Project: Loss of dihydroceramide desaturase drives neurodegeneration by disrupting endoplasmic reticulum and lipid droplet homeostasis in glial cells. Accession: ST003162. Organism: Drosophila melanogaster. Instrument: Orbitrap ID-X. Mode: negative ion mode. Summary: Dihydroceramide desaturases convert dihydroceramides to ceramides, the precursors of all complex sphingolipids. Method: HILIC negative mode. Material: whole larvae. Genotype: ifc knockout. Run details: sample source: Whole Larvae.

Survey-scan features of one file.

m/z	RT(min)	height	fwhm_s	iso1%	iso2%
130.084	3.94	2.7e4	5	-	-
130.041	3.94	2.2e4	3	-	-
132.030	3.94	2.1e4	6	-	-
279.099	3.94	2.1e4	6	-	-
169.018	3.94	2.0e4	6	-	-
171.078	3.94	1.9e4	8	-	-
273.110	3.94	1.9e4	5	-	-
258.054	3.94	1.9e4	5	-	-
197.082	3.94	1.5e4	5	-	-
75.009	3.94	1.2e4	13	-	-
88.004	3.95	7.7e4	6	-	-
367.105	3.95	6.7e4	6	14	-
76.970	3.95	6.5e4	4	-	-
191.020	3.95	5.8e4	27	10	-
217.108	3.95	5.0e4	5	10	-
187.061	3.95	3.9e4	5	-	-
143.071	3.95	1.7e4	5	-	-
181.029	3.95	1.6e4	6	-	-
177.040	3.95	1.4e4	12	-	-
141.092	3.95	1.4e4	6	-	-
157.087	3.95	1.2e4	6	-	-
159.031	3.95	2.9e4	24	-	-
153.092	3.95	1.8e4	6	-	-
154.026	3.95	1.7e4	9	-	-
89.025	3.96	1.7e5	4	-	-
91.022	3.96	9.7e4	3	-	-
157.052	3.96	3.1e4	12	-	-
246.110	3.96	2.8e4	6	-	-
185.082	3.96	1.9e4	9	-	-
125.001	3.96	1.7e4	6	-	-
83.025	3.97	8.9e4	7	-	-
90.010	3.97	4.3e4	15	-	-
98.025	3.97	3.4e4	18	-	-
87.009	3.97	2.7e4	62	-	-
114.020	3.97	2.4e4	27	-	-
141.021	3.98	5.0e4	3	-	-
101.024	3.98	4.2e4	7	-	-
259.130	3.98	1.3e5	9	11	-
99.020	3.98	7.3e4	6	-	-
143.035	3.98	2.6e4	12	-	-
71.014	3.98	2.5e4	18	-	-
323.079	3.98	2.3e4	10	-	-
96.977	3.98	2.3e4	7	-	-
232.094	3.98	2.2e4	7	-	-
353.089	3.98	1.9e4	7	-	-
215.093	3.98	1.8e4	8	-	-
225.099	3.98	1.8e4	7	-	-
329.029	3.98	1.7e4	5	-	-
89.024	3.99	2.0e5	5	-	-
91.022	3.99	1.2e5	12	-	-
112.052	3.99	6.2e4	5	-	-
119.025	3.99	5.1e4	39	-	-
114.056	3.99	4.5e4	22	-	-
131.046	3.99	3.3e4	5	-	-
175.072	3.99	3.0e4	12	-	-
201.088	3.99	2.1e4	6	-	-
150.023	4.00	4.0e4	6	-	-
113.024	4.00	2.7e4	9	-	-
88.041	4.01	1.2e5	2	-	-
94.030	4.01	1.7e4	9	-	-
216.099	4.02	1.9e4	6	-	-
251.115	4.02	1.7e4	7	-	-
88.040	4.02	1.3e5	7	-	-
135.945	4.02	1.1e5	8	-	-
83.025	4.02	8.9e4	2	4	-
91.030	4.02	8.4e4	9	-	-
227.104	4.02	2.0e4	9	-	-
101.024	4.03	8.4e4	3	-	-
130.931	4.03	4.1e4	14	-	-
145.014	4.03	2.0e4	8	-	-
207.078	4.03	1.9e4	8	15	-
109.942	4.03	1.4e4	47	-	-
178.051	4.04	1.5e5	4	-	-
141.021	4.04	4.9e4	5	-	-
123.045	4.04	3.3e4	6	-	-
144.045	4.04	3.0e4	9	16	-
138.020	4.04	2.0e4	9	-	-
190.072	4.04	1.3e4	5	-	-
89.024	4.05	1.7e5	3	-	-
99.020	4.05	6.6e4	4	-	-
114.936	4.05	4.5e4	3	-	-
131.084	4.05	2.0e4	15	-	-
190.051	4.05	2.0e4	6	-	-
236.079	4.05	1.8e4	7	-	-
211.001	4.07	1.2e5	7	5	-
111.082	4.08	2.4e4	7	-	-
91.030	4.10	8.1e4	3	-	-
180.059	4.10	7.2e4	6	-	-
99.020	4.10	7.1e4	2	-	-
86.037	4.10	5.1e4	7	-	-
242.115	4.10	2.6e4	6	-	-
131.035	4.10	2.5e4	27	-	-
142.051	4.10	1.7e4	15	-	-
207.051	4.10	1.7e4	8	-	-
108.020	4.10	1.5e4	51	-	-
149.045	4.10	1.7e5	4	-	-
256.060	4.10	6.3e4	9	11	36
119.035	4.11	3.9e4	12	-	-
101.024	4.12	1.3e5	9	-	-
76.970	4.13	9.0e4	14	-	-
161.046	4.14	4.8e4	12	-	-
92.025	4.14	4.7e4	6	-	-
200.057	4.14	4.0e4	9	-	-
99.020	4.14	6.7e4	2	-	-
245.115	4.14	4.8e4	7	10	-
124.015	4.14	4.0e4	2	-	-
87.009	4.14	3.0e4	11	-	-
367.105	4.14	2.9e4	9	-	-
130.041	4.14	2.2e4	5	-	-
221.067	4.14	1.9e4	12	-	-
211.109	4.14	1.2e4	27	-	-
112.052	4.15	6.7e4	13	5	-
74.025	4.15	3.6e4	15	-	-
114.936	4.16	5.2e4	7	-	-
116.025	4.16	5.0e4	84	-	-
253.120	4.16	3.8e4	10	-	-
458.117	4.16	2.8e4	5	25	-
82.030	4.16	2.2e4	45	-	-
91.022	4.17	1.1e5	6	-	-
99.020	4.17	6.5e4	2	-	-
124.015	4.18	8.8e4	2	-	-
173.488	4.18	1.7e4	10	-	-
141.021	4.18	5.9e4	10	-	-
130.931	4.18	3.8e4	2	-	-
100.040	4.18	3.0e4	15	-	-
107.025	4.18	2.9e4	3	-	-
116.934	4.18	2.3e4	21	-	-
347.084	4.19	4.2e4	7	-	-
197.022	4.19	1.3e4	7	-	-
336.046	4.19	1.3e4	4	-	-
189.003	4.20	3.9e4	10	-	-
98.025	4.20	3.0e4	3	-	-
124.015	4.21	1.1e5	4	-	-
76.970	4.21	8.5e4	2	-	-
91.030	4.21	7.8e4	5	-	-
157.052	4.21	3.3e4	8	-	-
130.091	4.21	1.3e4	8	-	-
178.051	4.22	1.5e5	6	-	-
168.018	4.22	1.2e5	7	6	-
357.031	4.22	1.9e4	8	-	-
182.032	4.22	1.5e4	8	-	-
173.489	4.23	1.7e4	3	-	-
76.970	4.24	8.5e4	2	-	-
167.025	4.24	5.8e4	6	-	-
101.024	4.24	4.7e4	3	-	-
167.029	4.24	1.2e4	6	-	-
99.020	4.25	6.3e4	4	-	-
166.975	4.25	5.7e4	3	-	-
130.931	4.25	4.1e4	4	-	-
112.052	4.25	6.1e4	7	-	-
116.929	4.25	2.5e4	18	-	-
354.105	4.25	1.4e4	8	-	-
383.100	4.25	1.3e4	6	-	-
96.970	4.26	9.0e4	10	-	-
136.943	4.26	7.4e4	19	-	-
199.001	4.26	6.0e4	8	-	-
363.079	4.26	5.4e4	8	-	-
114.936	4.26	4.5e4	3	-	-
103.040	4.26	4.1e4	24	-	-
130.041	4.26	2.2e4	7	16	-
367.029	4.26	1.7e4	5	-	-
102.056	4.26	1.5e4	44	-	-
166.975	4.28	6.1e4	5	-	-
165.031	4.28	1.5e4	8	-	-
78.959	4.29	1.5e4	10	-	-
203.092	4.29	1.3e4	7	-	-
97.041	4.30	5.7e4	5	-	-
90.010	4.30	4.3e4	10	-	-
242.078	4.30	2.9e4	8	11	-
367.030	4.30	1.3e4	4	-	-
91.030	4.30	7.8e4	2	-	-
399.095	4.30	1.5e4	6	-	-
83.025	4.31	8.6e4	8	-	-
243.062	4.31	4.2e4	10	11	-
76.970	4.32	9.7e4	7	-	-
114.056	4.32	5.2e4	6	8	57
114.936	4.32	4.8e4	4	-	-
92.025	4.32	4.5e4	6	-	-
107.025	4.32	2.7e4	22	-	-
130.041	4.32	1.8e4	4	-	-
111.009	4.32	1.4e4	22	-	-
399.096	4.32	1.2e4	3	-	-
166.054	4.33	8.8e4	29	-	-
98.025	4.33	3.4e4	25	-	-
171.066	4.33	2.5e4	8	-	-
178.051	4.34	1.3e5	4	-	-
96.977	4.34	3.1e4	39	-	-
128.035	4.34	1.9e5	2	-	-
74.025	4.34	3.9e4	14	-	-
116.929	4.34	2.8e4	4	-	-
194.082	4.35	1.8e4	4	-	-
127.076	4.35	1.3e4	8	-	-
136.943	4.36	8.2e4	18	4	3
165.040	4.36	7.6e4	2	-	-
455.098	4.36	1.2e4	7	-	-
128.035	4.37	2.0e5	8	-	-
112.052	4.37	6.5e4	3	-	-
171.077	4.37	2.3e4	14	-	-
93.001	4.37	2.3e4	43	-	-
355.105	4.37	1.7e4	8	-	-
